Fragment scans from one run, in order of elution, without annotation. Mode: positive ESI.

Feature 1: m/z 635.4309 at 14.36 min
INTENSE (over 30%) | 635.4329
FAINT (up to 10%) | 595.7883 582.0408 567.3406 535.3445 509.7688 498.6862 480.8183 469.2140 405.7032 367.6783 337.1570 194.9367 170.9930

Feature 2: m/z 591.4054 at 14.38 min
INTENSE (over 30%) | 591.4066
FAINT (up to 10%) | 589.3213 556.3484 524.7411 497.6790 373.1181 333.8008 323.1662 311.9044 301.0531 290.8156 201.1803 165.9901 113.9837

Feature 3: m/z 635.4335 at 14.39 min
INTENSE (over 30%) | 635.4327
MODERATE (10 to 30%) | 378.7798 226.9624
FAINT (up to 10%) | 493.2897 479.8120 465.9328 408.8120 365.1328 360.3438 296.8088 283.2687 270.7247 225.0648 189.0512

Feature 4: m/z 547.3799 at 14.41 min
INTENSE (over 30%) | 547.3799
MODERATE (10 to 30%) | 381.1471
FAINT (up to 10%) | 526.6326 493.9906 434.0684 430.9969 394.0453 365.1632 365.0910 338.1766 301.2083 193.0209 149.1440 141.0282

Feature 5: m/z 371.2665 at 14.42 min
INTENSE (over 30%) | 371.2667
FAINT (up to 10%) | 324.3114 283.2631 272.0576 269.2616 235.8402 215.0332 186.9996 152.9932 151.1132 150.9935 135.0074 119.0833 98.9583

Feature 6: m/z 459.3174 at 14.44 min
INTENSE (over 30%) | 459.3163
MODERATE (10 to 30%) | 293.0936
FAINT (up to 10%) | 429.1276 355.1906 267.8707 230.8848 201.1530 190.1221 187.0866 179.9884 177.1490 157.0145 115.9600 94.9811

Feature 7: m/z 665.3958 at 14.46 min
INTENSE (over 30%) | 665.3950 497.2117
MODERATE (10 to 30%) | 621.9990
FAINT (up to 10%) | 602.7634 498.9047 351.1687 335.1138 326.9395 315.1796 261.2149 232.9169 194.9417 184.9625 113.1270

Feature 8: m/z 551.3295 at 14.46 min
INTENSE (over 30%) | 551.3281
MODERATE (10 to 30%) | 548.3574
FAINT (up to 10%) | 549.3548 549.3119 381.1458 348.1692 338.6806 327.8818 322.0877 275.2181 240.2204 230.0288 207.0980 127.0331

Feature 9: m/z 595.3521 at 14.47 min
INTENSE (over 30%) | 595.3499 592.3790 483.9748 425.1602 321.2264 319.2032 301.1206
MODERATE (10 to 30%) | 593.3740 313.1983 301.0878 292.9759 233.0352 151.1417 149.0164

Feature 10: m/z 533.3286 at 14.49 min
INTENSE (over 30%) | 533.3297 365.1461
MODERATE (10 to 30%) | 366.1497
FAINT (up to 10%) | 531.3535 531.3334 436.0478 431.0868 368.1363 367.1422 365.2206 301.1256 187.0193 164.1101 156.0728

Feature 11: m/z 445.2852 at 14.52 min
INTENSE (over 30%) | 445.2870 277.1008
MODERATE (10 to 30%) | 443.3230 278.1030
FAINT (up to 10%) | 443.2819 400.6971 279.0981 251.1518 234.8595 233.0587 218.9765 180.0874 173.9467 49.0353

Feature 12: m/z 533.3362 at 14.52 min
INTENSE (over 30%) | 533.3391 531.3380 365.1508
MODERATE (10 to 30%) | 381.1421 366.1552 365.2196 115.9504
FAINT (up to 10%) | 436.9707 431.0450 396.9942 252.0409 189.0604 163.1458 149.1504

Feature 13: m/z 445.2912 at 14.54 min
INTENSE (over 30%) | 445.2940 277.1047
MODERATE (10 to 30%) | 443.3290 278.1087
FAINT (up to 10%) | 442.3571 401.9286 354.1862 305.1004 287.1264 279.1090 266.1270 254.0045 248.0805 231.0783

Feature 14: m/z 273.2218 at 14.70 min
INTENSE (over 30%) | 273.2240 171.1164 133.1019
MODERATE (10 to 30%) | 258.2014 203.1432 189.1665 163.1131 161.1334 123.0808 119.0888 115.9635 111.1187 109.1032 107.0865

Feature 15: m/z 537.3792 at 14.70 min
INTENSE (over 30%) | 537.3771
MODERATE (10 to 30%) | 298.9964
FAINT (up to 10%) | 375.0509 366.1632 339.0314 336.8098 302.9835 236.9562 236.1651 197.0028 185.0074 180.0740 160.0980 140.0513

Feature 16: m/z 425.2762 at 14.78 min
INTENSE (over 30%) | 425.2782
MODERATE (10 to 30%) | 423.2388 328.1736 297.1172 293.2718 276.9087 213.0374 197.0776 184.9795 184.8856 182.0371 174.9946 169.0453 158.9926

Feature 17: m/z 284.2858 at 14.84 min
INTENSE (over 30%) | 284.2855 210.8765 115.9603
MODERATE (10 to 30%) | 282.2159 238.8728 235.8832 233.8935 228.8846 222.8564 220.8641 215.8831 212.8729 192.8676 149.1275

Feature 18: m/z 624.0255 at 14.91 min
INTENSE (over 30%) | 622.0209
MODERATE (10 to 30%) | 539.9975
FAINT (up to 10%) | 558.0060 477.9827 475.9856 455.9811 393.9650

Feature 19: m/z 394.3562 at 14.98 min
INTENSE (over 30%) | 394.3566
MODERATE (10 to 30%) | 323.2677 134.0999
FAINT (up to 10%) | 349.3002 349.2543 322.2614 313.1716 206.1185 185.0135 156.0002 149.0314 143.0003 135.1019 98.9949

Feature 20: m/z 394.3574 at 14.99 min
INTENSE (over 30%) | 394.3572
MODERATE (10 to 30%) | 134.1004
FAINT (up to 10%) | 388.2194 349.2326 323.2699 322.2606 315.1703 276.7977 185.0198 184.9937 173.0141 135.1043 115.9646 87.8770

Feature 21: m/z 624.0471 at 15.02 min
INTENSE (over 30%) | 622.0461
MODERATE (10 to 30%) | 540.0192
FAINT (up to 10%) | 624.0497 558.0313 478.0019 476.0045 455.9979 393.9803

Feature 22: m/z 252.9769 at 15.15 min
INTENSE (over 30%) | 208.8843 190.8774 133.9743 117.9597 115.9652
MODERATE (10 to 30%) | 231.0510 228.0665 212.0893 189.8757 156.9959 119.9573 114.9638 112.9987 101.8885

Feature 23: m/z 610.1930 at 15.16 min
INTENSE (over 30%) | 356.0711 355.0768 299.0666 285.0146
MODERATE (10 to 30%) | 419.0057 358.0694 357.0752 319.1426 267.0015 239.0992 226.0572 207.0321 149.0461 147.0696

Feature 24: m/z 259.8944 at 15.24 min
INTENSE (over 30%) | 208.8826 190.8716
MODERATE (10 to 30%) | 236.8727 230.8712 226.8900 217.8780 213.8903 200.8674 199.8627 193.8741 192.8730 189.8652 187.8804 129.9885

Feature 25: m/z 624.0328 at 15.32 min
INTENSE (over 30%) | 622.0289
MODERATE (10 to 30%) | 540.0052
FAINT (up to 10%) | 558.0162 477.9889 475.9914 455.9864 393.9704

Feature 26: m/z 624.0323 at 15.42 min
INTENSE (over 30%) | 622.0294
MODERATE (10 to 30%) | 540.0054
FAINT (up to 10%) | 558.0163 477.9877 475.9947

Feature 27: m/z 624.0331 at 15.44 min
INTENSE (over 30%) | 622.0292
MODERATE (10 to 30%) | 540.0056
FAINT (up to 10%) | 624.0321 558.0157 477.9883 475.9925 455.9880 393.9710

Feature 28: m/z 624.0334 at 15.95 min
INTENSE (over 30%) | 622.0294
MODERATE (10 to 30%) | 540.0049
FAINT (up to 10%) | 558.0147 477.9884 475.9922

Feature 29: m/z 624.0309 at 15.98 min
INTENSE (over 30%) | 622.0289
MODERATE (10 to 30%) | 540.0051
FAINT (up to 10%) | 558.0135 477.9869 455.9867 393.9702

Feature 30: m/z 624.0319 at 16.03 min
INTENSE (over 30%) | 622.0287
MODERATE (10 to 30%) | 540.0048
FAINT (up to 10%) | 558.0149 477.9878 475.9912 393.9697

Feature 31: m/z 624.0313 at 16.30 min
INTENSE (over 30%) | 622.0289
MODERATE (10 to 30%) | 540.0046
FAINT (up to 10%) | 558.0157 477.9875 393.9682

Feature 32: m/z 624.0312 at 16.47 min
INTENSE (over 30%) | 622.0287
MODERATE (10 to 30%) | 540.0040
FAINT (up to 10%) | 558.0145 477.9868

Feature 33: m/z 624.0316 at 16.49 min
INTENSE (over 30%) | 622.0287
MODERATE (10 to 30%) | 540.0044
FAINT (up to 10%) | 558.0138 477.9878 475.9914

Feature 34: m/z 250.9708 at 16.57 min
INTENSE (over 30%) | 133.9683 115.9583
MODERATE (10 to 30%) | 200.9179 185.9288 167.9154 116.9589 114.9597 113.9641
FAINT (up to 10%) | 204.9472 195.9061 142.9639 142.0329 86.0004 77.0548

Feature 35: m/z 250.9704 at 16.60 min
INTENSE (over 30%) | 133.9691 115.9588
MODERATE (10 to 30%) | 185.9252 113.9640
FAINT (up to 10%) | 210.9637 202.0436 195.0084 194.9608 194.0021 186.9466 172.9554 170.9552 168.9764 145.9830

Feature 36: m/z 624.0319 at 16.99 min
INTENSE (over 30%) | 622.0289
MODERATE (10 to 30%) | 540.0045
FAINT (up to 10%) | 558.0143 477.9883

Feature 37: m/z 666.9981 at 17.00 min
INTENSE (over 30%) | 622.0277
MODERATE (10 to 30%) | 623.0316 540.0064
FAINT (up to 10%) | 622.1168 602.0065 558.0100 477.9839

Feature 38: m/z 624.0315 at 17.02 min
INTENSE (over 30%) | 622.0286
MODERATE (10 to 30%) | 540.0043
FAINT (up to 10%) | 558.0153 477.9883 475.9928

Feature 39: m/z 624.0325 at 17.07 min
INTENSE (over 30%) | 622.0286
MODERATE (10 to 30%) | 540.0039
FAINT (up to 10%) | 558.0130 477.9873 475.9921

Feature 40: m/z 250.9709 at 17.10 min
INTENSE (over 30%) | 133.9691 115.9587
MODERATE (10 to 30%) | 188.9099 116.9579 113.9611
FAINT (up to 10%) | 218.8664 182.9030 179.9205 172.8903 172.8694 167.9446 166.9055 152.9941 151.9877

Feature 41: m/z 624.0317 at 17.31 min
INTENSE (over 30%) | 622.0284
MODERATE (10 to 30%) | 540.0040
FAINT (up to 10%) | 558.0142 477.9875 393.9684

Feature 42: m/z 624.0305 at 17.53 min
INTENSE (over 30%) | 622.0286
MODERATE (10 to 30%) | 540.0047
FAINT (up to 10%) | 558.0151 477.9868 475.9910 393.9690

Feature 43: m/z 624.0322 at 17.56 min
INTENSE (over 30%) | 622.0286
MODERATE (10 to 30%) | 540.0052
FAINT (up to 10%) | 558.0147 477.9872 393.9696

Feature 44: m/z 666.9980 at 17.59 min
INTENSE (over 30%) | 622.0273
MODERATE (10 to 30%) | 623.0344 540.0040
FAINT (up to 10%) | 624.0294 602.0123 583.3981 581.0527 550.1110 540.0868 477.9766 353.9985 333.0056 317.8564 313.0829

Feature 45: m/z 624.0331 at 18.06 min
INTENSE (over 30%) | 622.0295
MODERATE (10 to 30%) | 540.0049
FAINT (up to 10%) | 558.0159 477.9873 475.9921 393.9706

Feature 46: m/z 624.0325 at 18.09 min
INTENSE (over 30%) | 622.0287
MODERATE (10 to 30%) | 540.0052
FAINT (up to 10%) | 558.0145 477.9891 475.9927 455.9852

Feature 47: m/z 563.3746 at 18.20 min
INTENSE (over 30%) | 563.3744
FAINT (up to 10%) | 561.3719 453.8102 428.2818 381.7491 362.9218 362.8461 353.9952 282.9277 274.0381 255.1233 250.0907 238.8346 149.1294

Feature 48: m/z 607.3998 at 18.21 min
INTENSE (over 30%) | 607.4002
MODERATE (10 to 30%) | 268.9517 238.9575
FAINT (up to 10%) | 554.2969 471.7995 452.7142 442.7503 408.7277 388.7365 358.2076 300.9049 289.1334 191.1146 162.1304

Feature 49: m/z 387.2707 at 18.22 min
INTENSE (over 30%) | 387.2711
MODERATE (10 to 30%) | 327.0117 115.9573
FAINT (up to 10%) | 342.8017 338.8605 264.8243 259.7957 248.9132 231.0533 182.8870 176.1439 157.0082 137.9948 109.0656

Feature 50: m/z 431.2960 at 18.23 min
INTENSE (over 30%) | 431.2989
MODERATE (10 to 30%) | 293.8948 275.0228 127.0366
FAINT (up to 10%) | 370.0948 328.1774 311.2983 307.1294 239.0957 237.8985 191.8985 166.0951 155.0987 142.9966

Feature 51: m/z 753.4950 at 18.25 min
INTENSE (over 30%) | 753.4935
MODERATE (10 to 30%) | 351.9597
FAINT (up to 10%) | 738.9411 711.9377 508.6518 461.7332 438.0698 429.7707 369.4565 358.8510 211.0738 205.0187 194.9477 115.0728

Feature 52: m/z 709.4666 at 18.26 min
INTENSE (over 30%) | 709.4697
FAINT (up to 10%) | 707.3891 690.9748 590.9172 579.6980 454.9795 408.3878 380.8174 379.9102 369.6934 311.1169 263.8806 227.0792 162.0140

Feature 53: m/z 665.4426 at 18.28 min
INTENSE (over 30%) | 665.4396 622.0283
FAINT (up to 10%) | 663.3987 623.0234 572.0613 540.0056 487.7121 477.9981 415.9739 357.3090 344.1981 341.1771 277.0241 144.1040

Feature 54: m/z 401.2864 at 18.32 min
INTENSE (over 30%) | 401.2859
MODERATE (10 to 30%) | 115.9614
FAINT (up to 10%) | 397.9646 395.9680 355.9530 311.9449 284.2615 283.2621 247.9323 245.9332 133.9719 131.9758 126.9670 117.9599

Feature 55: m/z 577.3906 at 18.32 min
INTENSE (over 30%) | 577.3875
MODERATE (10 to 30%) | 329.1398
FAINT (up to 10%) | 502.7072 459.7026 445.4775 426.1866 425.1818 410.1477 398.8503 362.3466 340.1866 183.9829 174.9563 157.9837

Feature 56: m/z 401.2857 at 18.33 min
INTENSE (over 30%) | 401.2857 115.9634
MODERATE (10 to 30%) | 355.9504 311.9445 131.9740 117.9588 116.9710
FAINT (up to 10%) | 373.9615 309.9489 269.9343 251.9584 247.9333 243.9381 149.9471

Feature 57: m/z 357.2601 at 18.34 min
INTENSE (over 30%) | 357.2611
MODERATE (10 to 30%) | 280.8820 274.8252 272.7878 216.8980 140.0291 115.9609
FAINT (up to 10%) | 282.1627 277.0673 265.8639 239.1359 233.0216 118.9717 66.0207

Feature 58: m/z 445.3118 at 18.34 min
INTENSE (over 30%) | 445.3115
MODERATE (10 to 30%) | 301.1430 133.0844 117.9652
FAINT (up to 10%) | 426.4026 411.2999 321.1649 304.1549 248.9134 218.2086 213.9427 170.0016 145.8849 114.0941

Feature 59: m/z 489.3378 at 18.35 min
INTENSE (over 30%) | 489.3363
MODERATE (10 to 30%) | 426.1291 383.7061 351.2519 350.3918 343.7006 321.1364 306.9067 285.0180 271.9822 250.7892 198.9789 177.1162 174.9852

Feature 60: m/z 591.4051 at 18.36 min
INTENSE (over 30%) | 591.4062
FAINT (up to 10%) | 497.0587 489.1620 478.9723 439.2816 430.3330 425.1841 399.2632 391.3079 351.9431 205.8622 191.9866 149.0567 140.0244

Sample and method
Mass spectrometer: maXis
Study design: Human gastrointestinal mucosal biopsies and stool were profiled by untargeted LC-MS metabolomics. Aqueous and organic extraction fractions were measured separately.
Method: aqueous extract, maXis
Run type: blank
Dataset: Human dataset
